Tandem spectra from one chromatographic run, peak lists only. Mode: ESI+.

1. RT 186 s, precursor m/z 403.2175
data = [(86.1013,466),(110.0757,332),(120.0852,604),(129.1038,1000),(136.0769,372),(143.1217,588),(157.0979,436),(159.0945,700),(173.0953,304),(173.1310,398),(175.1187,291),(186.1238,295),(187.1085,841),(201.1235,356),(204.1327,316),(215.1382,437),(259.1095,543),(272.1642,292)]

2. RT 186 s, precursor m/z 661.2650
data = [(116.0739,182),(136.0789,216),(156.0786,267),(158.0460,491),(171.1160,299),(173.1299,331),(187.1061,186),(201.1227,473),(217.0824,232),(229.1183,390),(229.1539,194),(231.0607,826),(243.1344,334),(273.0727,419),(343.1587,187),(388.0973,1000),(430.1909,324),(659.3652,181)]

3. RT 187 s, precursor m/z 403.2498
data = [(84.0852,301),(86.1015,781),(110.0753,364),(115.0918,130),(120.0840,347),(129.1045,503),(130.0666,219),(132.0829,122),(141.1035,158),(143.1202,1000),(144.0845,122),(159.0925,427),(170.0625,149),(185.1654,123),(187.0856,120),(197.1298,151),(201.1239,145),(215.1384,120)]

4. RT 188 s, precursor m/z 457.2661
data = [(86.1019,468),(110.0748,443),(120.0851,400),(129.1039,830),(156.0798,488),(171.1143,632),(185.1685,452),(187.1079,491),(199.1818,618),(201.1233,1000),(215.1382,595),(227.1734,452),(229.1171,680),(229.1541,713),(245.1111,557),(260.1971,329),(270.1792,490),(358.1946,335)]

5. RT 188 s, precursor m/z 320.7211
data = [(84.0862,193),(86.1029,167),(110.0746,259),(120.0847,349),(127.0894,81),(129.1056,412),(130.0907,295),(143.1200,589),(147.1148,649),(148.1152,99),(156.0796,76),(177.1037,149),(183.1520,88),(185.1644,179),(199.1799,126),(226.1572,164),(244.1647,1000),(245.1699,192)]

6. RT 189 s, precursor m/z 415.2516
data = [(84.0497,390),(86.1010,531),(110.0757,1000),(116.0749,430),(120.0831,787),(129.1040,709),(136.0812,283),(141.1061,250),(143.1205,285),(157.0958,394),(167.0928,383),(173.1303,297),(187.1078,350),(187.1470,288),(197.1277,313),(201.1232,441),(215.1415,551),(229.1555,890)]

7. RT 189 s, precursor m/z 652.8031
data = [(129.1051,991),(130.1085,177),(199.1101,212),(215.1387,241),(217.1123,173),(226.1188,491),(229.0911,245),(229.1205,166),(233.1674,195),(244.1306,703),(261.1559,239),(276.1526,294),(294.1433,178),(314.1704,923),(342.1754,405),(373.1625,175),(650.3102,188),(652.8046,1000)]

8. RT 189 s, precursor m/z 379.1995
data = [(110.0759,351),(116.0725,134),(120.0846,381),(129.1056,301),(136.0779,201),(147.1142,130),(156.0773,129),(185.0959,182),(200.1296,133),(201.1236,153),(221.0906,161),(223.1103,262),(243.0869,1000),(244.0947,164),(244.1658,433),(280.1296,130),(323.1941,286),(377.1419,577)]

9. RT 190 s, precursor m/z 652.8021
data = [(129.1044,418),(199.1090,229),(203.1060,108),(215.1395,95),(226.1184,217),(229.0918,318),(233.1623,148),(244.1293,213),(258.1448,94),(314.1689,1000),(342.1790,536),(343.1808,91),(357.1719,116),(389.2435,93),(427.2525,120),(540.2807,117),(650.3186,102),(652.8044,332)]

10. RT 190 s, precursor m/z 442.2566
data = [(86.1022,92),(120.0841,79),(127.0902,110),(129.1058,101),(143.1228,66),(155.0838,134),(169.1322,67),(183.1498,83),(186.1249,271),(197.1287,104),(203.1376,67),(214.1192,73),(215.1370,249),(229.1550,1000),(230.1540,137),(242.1485,82),(243.1314,74),(357.1794,104)]

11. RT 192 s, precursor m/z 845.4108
data = [(187.1091,92),(227.1082,91),(244.1299,115),(303.0972,138),(342.1253,128),(344.1811,144),(373.2087,506),(374.1342,331),(385.1678,89),(502.2487,139),(530.2489,203),(583.2953,102),(601.3159,103),(730.3639,130),(843.3780,113),(843.4346,179),(843.4995,89),(845.4084,1000)]

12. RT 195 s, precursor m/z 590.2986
data = [(86.1022,275),(129.1065,319),(173.1284,463),(183.1148,216),(185.1290,268),(187.1402,312),(197.1286,201),(200.1416,251),(201.1239,1000),(213.1223,298),(215.1402,540),(217.0822,212),(229.1173,545),(229.1532,348),(243.1329,458),(244.0916,227),(259.0941,265),(272.1677,216)]

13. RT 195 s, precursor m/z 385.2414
data = [(84.0863,442),(86.1017,605),(110.0752,1000),(116.0736,295),(120.0837,360),(127.0924,169),(129.1056,585),(130.0680,175),(130.0909,179),(136.0785,162),(143.1207,382),(156.0796,272),(159.0934,237),(170.0645,243),(173.1295,250),(175.1207,281),(185.0984,203),(229.1527,354)]

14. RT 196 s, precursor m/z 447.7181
data = [(86.1011,300),(110.0738,240),(120.0846,283),(129.1053,275),(155.0838,227),(185.1283,204),(187.1091,330),(195.0893,1000),(199.1822,331),(201.0888,298),(201.1212,334),(202.0859,231),(215.1387,293),(227.1752,295),(229.1196,520),(243.1315,558),(244.1287,914),(302.1516,234)]

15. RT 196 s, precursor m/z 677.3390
data = [(129.1041,110),(157.1360,203),(185.0915,185),(185.1291,341),(197.1285,124),(201.1258,184),(203.1019,123),(213.0875,466),(215.1395,120),(229.1179,127),(231.0990,174),(244.1297,107),(265.0859,188),(286.1400,215),(324.1201,91),(343.1583,96),(362.1363,1000),(363.1388,148)]

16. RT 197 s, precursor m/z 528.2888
data = [(84.0862,202),(86.1006,188),(129.1049,324),(130.0522,494),(147.0794,1000),(201.1270,173),(211.1433,279),(212.1031,366),(215.1382,202),(217.1183,288),(228.1375,202),(229.1545,653),(244.1286,181),(260.1590,238),(270.1808,167),(280.1688,295),(329.1816,402),(470.2984,190)]

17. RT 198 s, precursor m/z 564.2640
data = [(86.1025,289),(102.0597,246),(110.0756,293),(129.1056,284),(143.1198,323),(156.0787,265),(161.0785,235),(173.1284,260),(185.0934,260),(187.0728,259),(189.1257,347),(201.0868,230),(201.1267,334),(214.1173,283),(229.1188,260),(245.0765,284),(279.1323,1000),(443.2945,285)]

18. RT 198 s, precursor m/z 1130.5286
data = [(403.1831,30),(529.2227,64),(602.3123,79),(603.3271,32),(611.2616,40),(628.2889,97),(629.3340,33),(685.2977,31),(871.3865,93),(872.3665,72),(873.3828,30),(942.4169,97),(943.4166,59),(1055.4922,177),(1056.4917,50),(1127.4924,33),(1127.5762,28),(1130.5310,1000)]

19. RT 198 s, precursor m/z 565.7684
data = [(86.1014,421),(102.0600,158),(129.1062,302),(159.0904,161),(171.1151,231),(187.0684,154),(189.1239,446),(200.1382,160),(201.1261,225),(214.1180,234),(235.1089,176),(244.0921,322),(245.0779,155),(263.1392,171),(279.1332,1000),(280.1382,156),(302.0974,397),(529.2281,187)]

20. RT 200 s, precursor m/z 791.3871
data = [(183.1490,188),(186.1237,159),(187.1088,92),(203.1036,88),(211.1442,285),(214.1185,212),(228.1354,86),(229.1555,87),(244.1254,117),(293.1136,212),(311.1689,145),(368.1422,223),(374.2057,242),(503.2482,170),(504.2513,94),(578.2817,1000),(579.2834,210),(791.3888,255)]

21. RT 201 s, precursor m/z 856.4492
data = [(187.1094,138),(227.1795,105),(229.1539,372),(230.1585,131),(330.1381,104),(413.2018,100),(414.2331,104),(415.2275,255),(443.2204,359),(500.2478,125),(517.2714,157),(600.3112,150),(610.2903,331),(611.2791,202),(612.2917,110),(628.2998,886),(629.3089,344),(856.4536,1000)]

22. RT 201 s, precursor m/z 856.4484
data = [(187.1108,96),(215.1387,100),(229.1567,361),(357.2122,97),(413.2129,88),(414.2374,86),(415.2269,85),(443.2229,302),(500.2428,146),(517.2656,191),(600.3073,116),(610.2906,302),(611.2903,221),(628.3026,929),(629.3069,213),(630.3088,83),(853.4353,79),(856.4540,1000)]

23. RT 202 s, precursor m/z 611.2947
data = [(86.1034,43),(120.0832,52),(129.1060,65),(147.0763,59),(155.0833,43),(186.0890,70),(187.1063,62),(201.1242,135),(202.0782,59),(215.1393,121),(229.1519,89),(230.0810,42),(243.1120,57),(244.1277,1000),(245.1316,133),(263.1371,41),(398.2476,41),(609.3097,48)]

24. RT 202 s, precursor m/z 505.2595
data = [(110.0750,244),(120.0846,229),(129.1068,1000),(133.0639,465),(136.0793,342),(157.1356,271),(171.1138,256),(173.0950,231),(173.1307,221),(187.1059,386),(201.1242,411),(213.0862,289),(215.1400,228),(216.1152,215),(229.1175,353),(229.1540,286),(243.1346,223),(245.1133,248)]

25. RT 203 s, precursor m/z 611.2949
data = [(86.1028,107),(129.1043,102),(133.0650,63),(136.0776,82),(155.0828,118),(169.0971,60),(185.1575,63),(186.0862,143),(201.1232,173),(213.0913,55),(215.1401,134),(227.1755,58),(229.1529,89),(243.1326,118),(244.1295,1000),(245.1304,117),(279.1347,67),(608.2968,56)]

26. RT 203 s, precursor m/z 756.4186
data = [(129.1069,339),(197.1281,284),(201.1240,280),(203.1044,169),(215.1362,189),(226.1194,182),(228.1325,279),(229.1525,196),(272.1598,910),(273.1648,173),(311.1676,171),(368.1902,268),(386.2029,167),(439.2654,158),(457.2746,227),(467.2610,1000),(468.2680,163),(485.2720,264)]

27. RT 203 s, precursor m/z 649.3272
data = [(86.1011,414),(102.0604,421),(120.0832,463),(129.1054,843),(136.0773,576),(173.1269,609),(187.1082,1000),(201.1276,351),(203.1017,399),(215.1386,576),(226.1151,366),(229.1572,439),(230.1128,364),(243.1362,422),(258.1083,358),(271.1786,388),(279.1335,351),(325.1860,397)]

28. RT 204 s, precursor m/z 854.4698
data = [(187.1089,120),(200.1049,95),(226.1197,91),(229.1544,107),(427.2309,144),(442.2015,136),(538.2601,353),(539.2707,95),(555.2855,772),(556.2845,117),(623.3542,152),(628.3042,126),(640.3796,159),(651.3451,372),(668.3716,1000),(669.3723,312),(670.3488,155),(854.4744,283)]

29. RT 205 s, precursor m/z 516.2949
data = [(86.1029,143),(102.0580,143),(129.1043,227),(143.0836,332),(143.1216,129),(183.1507,147),(185.1296,131),(201.1243,244),(215.1397,273),(229.1184,212),(243.1318,187),(244.1310,169),(245.1846,279),(272.1243,1000),(273.1267,151),(274.1024,242),(357.2134,155),(385.2049,159)]

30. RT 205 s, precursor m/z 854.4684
data = [(215.1393,149),(228.1367,105),(243.1099,116),(300.1959,105),(314.1390,101),(341.2181,92),(445.2220,110),(538.2543,272),(555.2860,548),(640.3790,195),(641.3672,94),(650.3469,91),(651.3463,324),(652.3440,156),(668.3748,1000),(669.3712,302),(851.4246,99),(854.4689,374)]

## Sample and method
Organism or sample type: Mus musculus
Instrument: maXis 4G
Treatment: taurocholic acid gavage
Material: duodenum
Extract: methanol-water (7:3)
Data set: Bile acids gavage experiment
Accession: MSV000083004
